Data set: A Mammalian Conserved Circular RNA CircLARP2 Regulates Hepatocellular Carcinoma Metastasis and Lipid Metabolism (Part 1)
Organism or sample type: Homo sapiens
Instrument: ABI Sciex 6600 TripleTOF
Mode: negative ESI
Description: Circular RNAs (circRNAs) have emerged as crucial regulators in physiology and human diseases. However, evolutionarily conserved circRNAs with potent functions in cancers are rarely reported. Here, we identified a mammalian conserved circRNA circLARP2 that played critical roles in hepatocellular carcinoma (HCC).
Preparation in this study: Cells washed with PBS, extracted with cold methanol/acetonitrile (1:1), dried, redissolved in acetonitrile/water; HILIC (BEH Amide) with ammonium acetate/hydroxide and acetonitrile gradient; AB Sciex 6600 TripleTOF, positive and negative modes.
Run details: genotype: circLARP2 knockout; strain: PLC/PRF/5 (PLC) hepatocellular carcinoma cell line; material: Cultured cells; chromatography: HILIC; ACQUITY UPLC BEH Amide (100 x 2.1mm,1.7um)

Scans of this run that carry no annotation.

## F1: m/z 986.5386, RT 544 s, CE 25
112.9849	100
174.9565	10
180.9732	12

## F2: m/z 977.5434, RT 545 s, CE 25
120.8722	6
152.9957	7
229.1968	6
241.0132	18
283.2654	19
301.9464	8
327.2345	16
419.2581	12
581.3132	15
633.4990	5
781.3514	5
909.5536	100

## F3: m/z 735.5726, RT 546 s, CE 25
78.9583	4
168.0428	15
225.1862	17
226.1895	9
227.2014	9
228.2057	4
253.2193	21
254.2208	14
255.2343	29
256.2375	5
257.2288	8
269.2485	6
271.2286	10
272.2326	10
301.2189	31
303.2348	4
452.2821	4
675.5426	100

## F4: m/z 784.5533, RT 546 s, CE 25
78.9580	40
83.0512	13
152.9956	100
237.1575	13
243.0181	15
249.1858	39
253.2180	48
255.2332	61
277.2177	20
279.2354	74
281.2495	57
283.2663	27
303.2352	26
305.2487	39
353.9536	16
391.2289	26
417.2405	29
419.2635	17
435.2522	21
522.8300	15
697.4853	92
724.5311	66

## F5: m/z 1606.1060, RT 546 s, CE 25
83.5621	22
167.3814	23
184.1266	25
210.9946	23
232.8611	27
255.2350	65
277.2194	34
281.2511	46
301.9047	26
327.2347	51
379.1888	26
740.5298	61
790.5470	100
949.1724	25
957.1507	32
1278.3988	33

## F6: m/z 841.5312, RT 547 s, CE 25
78.1104	8
252.9273	9
255.2360	17
281.2500	100
283.2445	12
327.2331	22
328.2364	16
664.2318	9
773.5392	50
791.5460	28

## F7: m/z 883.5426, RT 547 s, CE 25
112.9849	100
128.9599	4
180.9734	17
303.2328	6
599.3246	9
687.5503	8
883.5422	14

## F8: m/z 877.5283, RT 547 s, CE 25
112.9851	5
146.9606	27
168.0428	6
174.9560	92
224.0706	5
281.2495	100
282.2531	61
283.2439	12
284.2481	8
327.2346	29
328.2372	23
817.5612	44

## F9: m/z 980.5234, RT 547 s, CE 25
118.9657	5
119.0540	4
146.9609	33
174.9560	100
296.1268	4
324.8141	4
750.8098	6
821.4788	6
945.2955	5

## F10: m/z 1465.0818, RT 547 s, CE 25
78.9580	5
111.1280	6
140.0114	7
257.2276	18
281.2490	60
301.2184	100
301.9533	8
303.2350	12
466.0529	5
478.2953	11
687.5414	28
762.5123	69
876.9232	5
892.3857	6
993.6154	5
1183.8003	6

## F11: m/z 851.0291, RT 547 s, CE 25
168.0429	6
224.0700	6
229.1976	5
255.2338	86
256.2369	12
283.2441	43
284.2487	8
327.2342	100
328.2379	21
480.3105	17
790.5433	39
791.5453	28

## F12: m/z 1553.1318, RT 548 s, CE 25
78.9582	4
168.0429	9
327.2345	5
687.5479	100
790.5427	7
